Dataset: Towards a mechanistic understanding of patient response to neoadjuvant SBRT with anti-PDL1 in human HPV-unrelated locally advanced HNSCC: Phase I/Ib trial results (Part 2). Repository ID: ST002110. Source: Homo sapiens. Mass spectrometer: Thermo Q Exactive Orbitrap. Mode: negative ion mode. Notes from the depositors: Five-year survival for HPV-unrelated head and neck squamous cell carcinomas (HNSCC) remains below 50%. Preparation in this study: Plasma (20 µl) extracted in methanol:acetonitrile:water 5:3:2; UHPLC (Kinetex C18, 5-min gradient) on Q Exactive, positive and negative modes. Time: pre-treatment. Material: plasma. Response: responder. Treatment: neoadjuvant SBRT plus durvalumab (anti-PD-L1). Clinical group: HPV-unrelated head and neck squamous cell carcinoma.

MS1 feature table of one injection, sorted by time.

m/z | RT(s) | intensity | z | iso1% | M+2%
184.874 | 246 | 1.2e4 | - | - | -
232.978 | 246 | 1.0e4 | - | - | -
98.043 | 246 | 9.5e3 | - | - | -
156.000 | 246 | 9.4e3 | - | - | -
145.922 | 246 | 9.3e3 | - | - | -
142.982 | 246 | 8.9e3 | - | - | -
148.050 | 246 | 1.8e5 | - | - | -
134.972 | 246 | 1.1e5 | - | - | -
144.922 | 246 | 8.0e4 | - | - | -
218.949 | 246 | 4.9e4 | - | - | -
238.833 | 246 | 4.8e4 | - | - | -
190.954 | 246 | 4.4e4 | - | - | -
259.007 | 246 | 2.8e4 | - | - | -
184.949 | 246 | 2.7e4 | - | - | -
151.061 | 246 | 2.0e4 | - | - | -
141.984 | 246 | 1.6e4 | - | - | -
295.004 | 246 | 1.5e4 | - | - | -
369.982 | 246 | 1.5e4 | - | - | -
156.954 | 246 | 1.5e4 | - | - | -
153.066 | 246 | 1.4e4 | - | - | -
208.920 | 246 | 1.3e4 | - | - | -
163.966 | 246 | 1.2e4 | - | - | -
178.962 | 246 | 1.2e4 | - | - | -
177.041 | 246 | 1.1e4 | - | - | -
192.890 | 246 | 1.1e4 | - | - | -
207.088 | 246 | 1.1e4 | - | - | -
272.958 | 246 | 1.0e4 | - | - | -
274.976 | 246 | 9.9e3 | - | - | -
434.724 | 246 | 8.7e3 | - | - | -
142.974 | 246 | 8.3e3 | - | - | -
164.010 | 247 | 2.5e4 | - | - | -
218.963 | 247 | 2.0e4 | - | - | -
147.055 | 247 | 1.8e4 | - | - | -
194.988 | 247 | 1.5e4 | - | - | -
189.888 | 247 | 1.1e4 | - | - | -
232.083 | 247 | 1.0e4 | - | - | -
568.771 | 247 | 8.5e3 | - | - | -
164.065 | 247 | 8.4e3 | - | - | -
94.970 | 247 | 7.4e3 | - | - | -
143.035 | 247 | 1.5e4 | - | - | -
181.072 | 247 | 1.0e4 | - | - | -
147.019 | 247 | 8.2e3 | - | - | -
254.961 | 248 | 1.7e4 | - | - | -
159.939 | 248 | 7.7e3 | - | - | -
94.028 | 248 | 4.2e4 | - | - | -
111.055 | 248 | 2.5e4 | - | - | -
191.056 | 248 | 2.3e4 | - | - | -
180.972 | 248 | 2.2e4 | - | - | -
193.072 | 248 | 2.1e4 | - | - | -
149.054 | 248 | 1.5e4 | - | - | -
124.058 | 248 | 1.4e4 | - | - | -
199.062 | 248 | 1.1e4 | - | - | -
154.935 | 248 | 1.0e4 | - | - | -
142.061 | 248 | 9.5e3 | - | - | -
178.061 | 249 | 3.7e4 | - | - | -
169.051 | 249 | 1.5e4 | - | - | -
285.942 | 249 | 1.2e4 | - | - | -
121.039 | 249 | 1.0e5 | - | - | -
149.046 | 249 | 6.0e4 | - | - | -
135.055 | 249 | 4.7e4 | - | - | -
151.050 | 249 | 3.6e4 | - | - | -
152.938 | 249 | 2.5e4 | - | - | -
174.066 | 249 | 2.4e4 | - | - | -
112.050 | 249 | 1.4e4 | - | - | -
167.056 | 249 | 1.3e4 | - | - | -
92.013 | 249 | 1.1e4 | - | - | -
136.039 | 249 | 1.1e4 | - | - | -
196.072 | 249 | 1.1e4 | - | - | -
154.927 | 249 | 1.1e4 | - | - | -
117.019 | 249 | 1.0e4 | - | - | -
163.050 | 249 | 9.2e3 | - | - | -
199.133 | 249 | 8.6e3 | - | - | -
151.069 | 249 | 8.4e3 | - | - | -
137.054 | 249 | 1.3e4 | - | - | -
262.852 | 249 | 7.3e3 | - | - | -
200.057 | 250 | 8.4e3 | - | - | -
166.061 | 250 | 5.1e4 | - | - | -
160.050 | 250 | 4.5e4 | - | - | -
231.937 | 250 | 3.4e4 | - | - | -
240.945 | 250 | 3.2e4 | - | - | -
96.044 | 250 | 2.3e4 | - | - | -
97.028 | 250 | 1.0e4 | - | - | -
208.934 | 250 | 9.2e3 | - | - | -
218.068 | 250 | 8.4e3 | - | - | -
264.952 | 250 | 8.3e3 | - | - | -
353.010 | 250 | 8.1e3 | - | - | -
186.887 | 251 | 8.9e3 | - | - | -
113.059 | 252 | 7.2e3 | - | - | -
402.994 | 253 | 1.7e4 | - | - | -
176.046 | 253 | 1.6e4 | - | - | -
169.061 | 253 | 1.5e4 | - | - | -
125.928 | 253 | 9.6e3 | - | - | -
112.936 | 253 | 9.5e3 | - | - | -
351.012 | 253 | 9.5e3 | - | - | -
334.797 | 253 | 8.4e3 | - | - | -
155.946 | 253 | 8.3e3 | - | - | -
145.097 | 253 | 7.2e3 | - | - | -
344.998 | 253 | 6.9e3 | - | - | -
256.865 | 253 | 1.4e4 | - | - | -
113.925 | 253 | 8.8e3 | - | - | -
114.055 | 253 | 5.7e3 | - | - | -
96.983 | 254 | 1.1e4 | - | - | -
88.039 | 254 | 9.0e3 | - | - | -
97.028 | 254 | 6.7e3 | - | - | -
344.005 | 255 | 7.3e3 | - | - | -
96.976 | 256 | 2.2e4 | - | - | -
254.865 | 256 | 9.6e3 | - | - | -
129.018 | 256 | 1.9e4 | - | - | -
200.858 | 256 | 1.2e4 | - | - | -
115.002 | 256 | 9.2e3 | - | - | -
253.866 | 256 | 9.1e3 | - | - | -
147.019 | 256 | 8.1e3 | - | - | -
252.865 | 256 | 8.0e3 | - | - | -
160.917 | 256 | 5.6e3 | - | - | -
131.045 | 257 | 7.7e3 | - | - | -
210.848 | 257 | 6.2e3 | - | - | -
189.041 | 257 | 5.3e3 | - | - | -
117.019 | 258 | 9.7e3 | - | - | -
166.025 | 258 | 6.6e3 | - | - | -
151.025 | 258 | 6.3e3 | - | - | -
116.042 | 258 | 5.6e3 | - | - | -
148.014 | 259 | 7.0e3 | - | - | -
291.083 | 259 | 5.9e3 | - | - | -
338.795 | 259 | 5.9e3 | - | - | -
111.038 | 259 | 5.3e3 | - | - | -
241.217 | 259 | 5.3e3 | - | - | -
112.014 | 260 | 1.9e4 | - | - | -
129.018 | 260 | 1.6e4 | - | - | -
209.849 | 260 | 7.0e3 | - | - | -
109.998 | 260 | 6.5e3 | - | - | -
183.946 | 260 | 5.8e3 | - | - | -
150.001 | 260 | 5.5e3 | - | - | -
123.901 | 260 | 4.8e3 | - | - | -
198.953 | 260 | 1.5e4 | - | - | -
214.859 | 260 | 5.6e3 | - | - | -
294.831 | 261 | 1.3e4 | - | - | -
214.949 | 261 | 7.8e3 | - | - | -
117.918 | 261 | 5.6e3 | - | - | -
272.860 | 262 | 7.8e3 | - | - | -
156.943 | 262 | 5.7e3 | - | - | -
125.023 | 262 | 5.4e3 | - | - | -
183.066 | 262 | 5.4e3 | - | - | -
164.082 | 263 | 5.8e3 | - | - | -
96.976 | 263 | 2.0e4 | - | - | -
146.897 | 263 | 5.8e3 | - | - | -
344.005 | 263 | 5.2e3 | - | - | -
155.035 | 263 | 5.2e3 | - | - | -
115.002 | 264 | 7.8e3 | - | - | -
196.854 | 264 | 7.0e3 | - | - | -
145.061 | 264 | 5.9e3 | - | - | -
171.040 | 264 | 5.6e3 | - | - | -
186.887 | 264 | 5.5e3 | - | - | -
178.843 | 264 | 5.3e3 | - | - | -
181.072 | 264 | 4.7e3 | - | - | -
353.010 | 264 | 4.8e3 | - | - | -
568.771 | 265 | 4.5e3 | - | - | -
87.027 | 265 | 5.0e3 | - | - | -
270.860 | 266 | 5.6e3 | - | - | -
160.917 | 266 | 5.4e3 | - | - | -
153.041 | 266 | 5.2e3 | - | - | -
158.046 | 266 | 4.7e3 | - | - | -
116.078 | 266 | 4.5e3 | - | - | -
141.019 | 267 | 5.7e3 | - | - | -
189.888 | 268 | 6.3e3 | - | - | -
96.976 | 268 | 1.8e4 | - | - | -
210.848 | 268 | 6.8e3 | - | - | -
105.959 | 268 | 6.4e3 | - | - | -
171.040 | 268 | 5.5e3 | - | - | -
144.029 | 268 | 4.9e3 | - | - | -
105.029 | 268 | 4.4e3 | - | - | -
137.071 | 268 | 4.3e3 | - | - | -
183.066 | 269 | 5.9e3 | - | - | -
182.861 | 269 | 5.0e3 | - | - | -
111.038 | 269 | 4.9e3 | - | - | -
126.943 | 269 | 4.4e3 | - | - | -
129.018 | 269 | 1.2e4 | - | - | -
194.853 | 269 | 7.3e3 | - | - | -
125.928 | 269 | 6.8e3 | - | - | -
178.887 | 269 | 6.3e3 | - | - | -
208.848 | 269 | 5.9e3 | - | - | -
203.056 | 269 | 5.3e3 | - | - | -
182.856 | 269 | 5.0e3 | - | - | -
106.016 | 270 | 5.8e3 | - | - | -
306.960 | 270 | 5.0e3 | - | - | -
90.008 | 270 | 8.5e4 | - | - | -
99.990 | 270 | 4.5e4 | - | - | -
80.000 | 270 | 3.6e4 | - | - | -
121.998 | 270 | 1.6e4 | - | - | -
107.011 | 270 | 1.3e4 | - | - | -
107.995 | 270 | 1.2e4 | - | - | -
98.011 | 270 | 9.3e3 | - | - | -
227.830 | 270 | 7.6e3 | - | - | -
117.019 | 270 | 7.2e3 | - | - | -
106.003 | 270 | 6.8e3 | - | - | -
147.019 | 270 | 6.6e3 | - | - | -
116.070 | 270 | 6.4e3 | - | - | -
165.077 | 270 | 6.4e3 | - | - | -
116.042 | 270 | 5.8e3 | - | - | -
93.019 | 270 | 5.1e3 | - | - | -
139.039 | 270 | 5.1e3 | - | - | -
